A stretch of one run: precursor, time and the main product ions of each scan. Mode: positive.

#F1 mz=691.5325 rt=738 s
158.970 33
200.960 33
216.927 76
226.957 100
294.947 34
336.938 36
365.327 33
383.273 39
430.943 38
623.527 65

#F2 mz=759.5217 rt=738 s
226.958 92
226.997 28
362.941 24
420.902 23
430.931 34
498.919 25
691.551 100
692.553 40
693.562 29
757.667 25

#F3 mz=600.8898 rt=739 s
135.121 10
150.130 10
158.970 24
200.962 16
226.959 100
362.938 46
430.934 51
487.167 10
498.913 15
566.920 23

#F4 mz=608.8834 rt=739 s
90.978 13
158.966 23
198.969 21
200.959 100
202.967 15
204.988 15
226.961 50
264.280 22
265.969 31
336.953 13

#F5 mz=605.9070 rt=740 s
129.993 23
158.973 26
197.982 15
200.962 43
226.960 100
234.900 19
265.974 47
323.064 17
336.939 23
539.288 15

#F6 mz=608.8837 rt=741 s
165.135 19
200.963 63
226.964 78
265.978 32
282.991 19
322.210 20
333.972 28
336.946 100
404.941 33
472.925 22

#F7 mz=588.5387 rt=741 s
136.123 34
158.971 35
165.130 38
226.962 100
265.973 38
300.986 37
313.291 34
333.944 36
336.956 40
404.945 41

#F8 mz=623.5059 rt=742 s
129.994 25
147.974 20
158.972 32
159.966 20
216.936 32
226.965 100
240.281 19
337.946 19
539.900 24
621.453 19

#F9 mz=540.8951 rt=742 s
130.997 16
145.109 17
158.973 50
188.999 19
197.985 17
200.964 100
229.011 17
307.031 16
316.962 15
380.942 16

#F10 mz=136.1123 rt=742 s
92.058 7
94.071 7
106.074 30
107.077 8
118.071 10
120.090 43
121.098 100
122.101 24
132.089 10
134.105 22

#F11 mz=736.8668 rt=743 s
158.975 25
226.966 100
362.956 27
430.947 47
498.936 22
566.933 15
567.936 17
634.933 26
668.612 24
669.597 16

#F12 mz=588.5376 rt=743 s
121.110 31
122.109 33
158.978 68
181.968 30
200.963 77
226.968 100
265.981 31
336.961 33
349.239 32
586.506 31

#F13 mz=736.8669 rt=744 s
226.971 100
294.967 24
336.956 22
362.959 73
430.954 61
566.947 35
666.579 33
668.620 35
669.620 23
702.937 22

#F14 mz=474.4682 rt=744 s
129.995 28
135.015 40
158.977 40
200.076 100
202.077 48
220.085 29
243.963 55
341.237 31
416.342 30
472.357 49

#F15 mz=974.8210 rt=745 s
226.974 100
362.958 26
430.959 93
498.951 42
522.650 20
525.223 12
566.944 64
634.945 48
702.922 23
972.911 13

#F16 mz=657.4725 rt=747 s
158.985 31
200.975 23
226.978 47
265.991 23
404.971 23
588.599 32
589.547 97
589.614 31
590.553 24
655.600 100

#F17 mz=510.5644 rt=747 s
121.071 67
145.112 73
158.979 99
171.031 66
226.978 76
241.068 74
254.310 100
286.343 77
310.379 79
508.653 82

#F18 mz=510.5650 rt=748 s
128.965 49
130.011 50
191.049 55
200.983 40
258.305 78
275.192 48
282.346 73
376.759 41
507.387 49
508.658 100

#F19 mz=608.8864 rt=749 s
90.125 14
130.003 19
158.983 17
198.006 13
200.975 100
226.979 44
242.957 12
265.994 50
336.960 17
476.324 12

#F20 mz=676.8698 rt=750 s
200.979 50
226.981 100
265.997 72
271.016 35
336.975 91
379.977 33
404.972 51
430.974 29
472.967 55
673.716 38

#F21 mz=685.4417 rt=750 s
150.145 50
158.985 51
226.977 48
333.998 43
362.986 50
430.973 48
615.583 100
615.630 51
616.587 71
681.636 48

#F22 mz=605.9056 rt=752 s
130.004 25
131.095 13
200.980 100
226.983 23
242.953 13
266.002 23
268.155 15
268.985 13
274.291 14
336.975 18

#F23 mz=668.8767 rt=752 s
158.988 21
226.987 100
294.990 12
362.987 45
430.984 74
498.984 13
573.949 12
634.984 13
665.634 31
666.630 17

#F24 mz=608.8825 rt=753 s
200.984 42
226.986 57
266.006 42
267.007 22
272.104 21
336.980 100
362.984 26
363.995 19
404.979 44
566.994 23

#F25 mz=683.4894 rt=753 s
205.202 13
352.951 13
415.416 12
614.650 35
615.598 100
616.594 45
616.657 17
617.600 29
680.700 22
681.673 11

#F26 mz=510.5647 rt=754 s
130.013 59
158.989 65
159.147 79
182.222 66
226.987 60
249.151 61
258.326 63
306.003 70
441.317 69
508.669 100

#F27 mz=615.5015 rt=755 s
216.967 100
226.991 66
277.035 54
303.294 100
328.967 55
335.315 85
359.332 100
376.343 54
607.269 60
613.667 55

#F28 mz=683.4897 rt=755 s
150.154 25
226.995 22
415.463 18
453.375 17
614.657 23
614.675 34
615.610 100
616.617 58
680.663 51
680.739 17

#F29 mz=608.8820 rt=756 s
200.988 58
226.992 37
242.966 25
266.011 32
336.990 100
363.007 27
402.013 23
404.986 23
447.989 32
606.548 24

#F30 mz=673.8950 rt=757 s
130.012 31
158.997 24
200.994 62
226.996 100
242.977 44
266.011 93
267.025 28
336.997 33
399.196 18
404.994 31

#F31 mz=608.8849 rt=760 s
201.017 100
227.022 49
243.012 23
266.043 41
337.035 65
363.039 28
374.842 25
405.044 32
584.079 28
606.702 23

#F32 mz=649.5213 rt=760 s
159.012 34
163.084 36
227.019 99
243.001 35
244.014 100
367.349 40
390.419 35
515.359 33
583.728 33
646.819 40

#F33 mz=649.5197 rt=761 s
227.029 100
243.005 81
244.024 87
282.231 26
306.992 26
310.006 25
342.417 26
363.041 27
380.028 27
491.031 26

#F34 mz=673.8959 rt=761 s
136.156 23
159.092 16
201.017 22
227.025 97
243.007 17
266.051 100
337.037 36
338.051 15
431.052 23
657.815 16

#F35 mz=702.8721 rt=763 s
158.997 14
227.001 100
228.005 4
229.007 2
295.006 11
363.010 39
364.016 3
431.011 16
499.024 3
567.032 3

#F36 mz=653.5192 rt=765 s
158.989 18
200.990 28
216.963 18
226.991 100
242.965 21
243.985 35
266.006 24
327.283 19
336.967 19
362.993 28

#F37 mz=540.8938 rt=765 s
130.010 17
158.991 41
159.997 20
200.986 100
226.991 20
242.969 19
266.006 34
267.017 18
537.679 31
538.678 36

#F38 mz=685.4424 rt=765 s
150.155 100
263.124 20
346.334 18
362.999 26
430.993 27
434.980 21
490.981 19
620.656 25
683.669 24
683.750 20

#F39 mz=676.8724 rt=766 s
200.986 32
226.991 100
266.008 38
336.989 30
362.989 41
402.008 23
404.985 38
472.976 25
473.043 22
498.990 24

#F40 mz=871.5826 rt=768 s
226.967 100
362.950 56
430.944 33
431.017 17
498.952 27
566.934 19
593.322 19
636.919 16
668.657 16
770.908 20

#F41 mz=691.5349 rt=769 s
216.926 27
226.955 70
227.960 14
265.964 19
362.932 17
407.253 20
430.910 14
431.915 13
472.904 19
691.544 100

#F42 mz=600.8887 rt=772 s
158.989 26
226.984 100
228.993 28
362.984 62
363.979 12
430.982 52
498.981 13
499.999 12
558.638 15
566.976 20

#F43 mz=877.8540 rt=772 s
226.985 100
266.003 17
294.982 12
362.988 20
402.005 16
430.988 15
446.948 11
472.969 12
540.962 12
634.965 12

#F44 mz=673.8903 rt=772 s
150.152 27
200.980 100
218.955 18
226.987 80
266.003 70
267.004 18
336.982 37
362.972 21
378.953 18
605.600 22

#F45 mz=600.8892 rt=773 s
90.988 9
158.988 32
159.018 6
159.992 5
226.987 100
227.986 8
362.982 21
430.982 34
462.937 5
558.635 21

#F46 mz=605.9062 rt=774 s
130.009 28
200.982 100
226.983 93
266.002 69
294.991 26
358.349 19
370.120 19
411.402 18
602.645 34
603.646 26

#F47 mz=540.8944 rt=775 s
129.993 41
158.969 28
200.959 100
226.961 54
227.963 17
336.938 17
508.834 20
537.620 20
538.612 17
539.303 15

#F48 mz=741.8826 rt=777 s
158.959 32
200.946 27
226.946 94
265.958 100
336.924 23
401.935 44
430.908 46
566.891 23
582.842 21
676.623 23

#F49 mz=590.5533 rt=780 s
129.990 3
174.938 4
200.952 7
226.950 6
336.926 8
472.895 3
587.543 7
588.552 3
588.589 5
590.549 100

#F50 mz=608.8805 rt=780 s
158.964 30
175.154 16
200.951 100
201.954 34
226.949 70
228.957 18
242.913 17
265.960 28
336.933 21
378.905 17

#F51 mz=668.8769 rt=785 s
158.999 35
227.002 100
295.005 10
363.010 35
431.012 57
432.019 7
499.017 14
500.015 5
567.019 22
635.016 20

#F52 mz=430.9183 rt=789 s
91.022 14
159.042 100
160.045 4
161.052 2
227.062 34
228.061 3

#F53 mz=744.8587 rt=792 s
158.985 41
174.964 27
200.978 23
226.983 100
242.965 22
336.975 82
362.976 23
404.977 58
430.971 52
473.012 23

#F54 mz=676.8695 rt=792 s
158.985 59
200.978 94
226.983 100
242.962 20
268.974 17
336.972 94
337.971 16
362.970 25
404.973 32
430.975 16

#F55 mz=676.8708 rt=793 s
200.950 100
226.949 52
242.919 13
288.916 12
336.927 86
378.902 16
404.912 44
430.922 20
446.894 14
498.898 14

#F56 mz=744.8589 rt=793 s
158.964 50
200.949 30
226.950 55
227.946 19
242.917 34
294.937 31
336.925 100
362.923 27
404.917 22
430.918 16

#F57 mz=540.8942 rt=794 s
106.948 9
107.965 12
158.965 46
174.948 16
200.951 100
226.950 36
266.111 9
288.929 11
290.247 11
292.993 9

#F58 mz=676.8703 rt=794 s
158.961 23
174.941 11
200.952 100
226.951 46
242.924 11
288.920 12
336.926 31
362.916 10
404.911 21
513.833 9

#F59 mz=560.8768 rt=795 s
158.964 19
220.934 69
226.947 13
288.920 100
289.920 9
292.928 7
336.973 8
350.890 13
356.907 9
368.912 6

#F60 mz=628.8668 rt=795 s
158.963 9
220.933 29
226.949 17
288.920 100
289.927 8
414.886 7
418.877 10
422.887 7
424.899 11
486.871 8

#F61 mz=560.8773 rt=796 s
158.964 18
200.947 15
220.936 73
221.942 14
226.950 16
238.947 10
288.923 100
289.929 15
326.899 11
350.886 11

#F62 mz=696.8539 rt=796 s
158.963 12
226.953 9
227.962 9
288.924 100
289.927 11
308.889 6
356.910 12
424.898 28
487.845 6
528.836 10

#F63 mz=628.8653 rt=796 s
158.963 19
220.933 27
226.952 10
288.923 100
290.920 12
336.931 10
356.915 11
398.894 13
418.884 9
424.900 11

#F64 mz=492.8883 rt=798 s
158.966 21
194.932 13
220.933 100
238.939 22
246.910 21
288.920 62
288.977 14
304.906 14
344.878 15
490.841 15

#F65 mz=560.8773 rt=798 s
158.963 23
220.932 39
221.932 20
226.944 15
288.921 100
289.922 12
336.884 12
350.889 15
352.881 13
418.878 14

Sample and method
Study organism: Scleractinia
Instrument: maXis
Preparation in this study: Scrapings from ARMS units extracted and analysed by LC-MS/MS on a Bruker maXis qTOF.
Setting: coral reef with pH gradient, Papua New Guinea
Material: ARMS unit scrapings
Method: maXis qTOF LC-MS
Project: Papua New Guinea pH gradient ARMS
Accession: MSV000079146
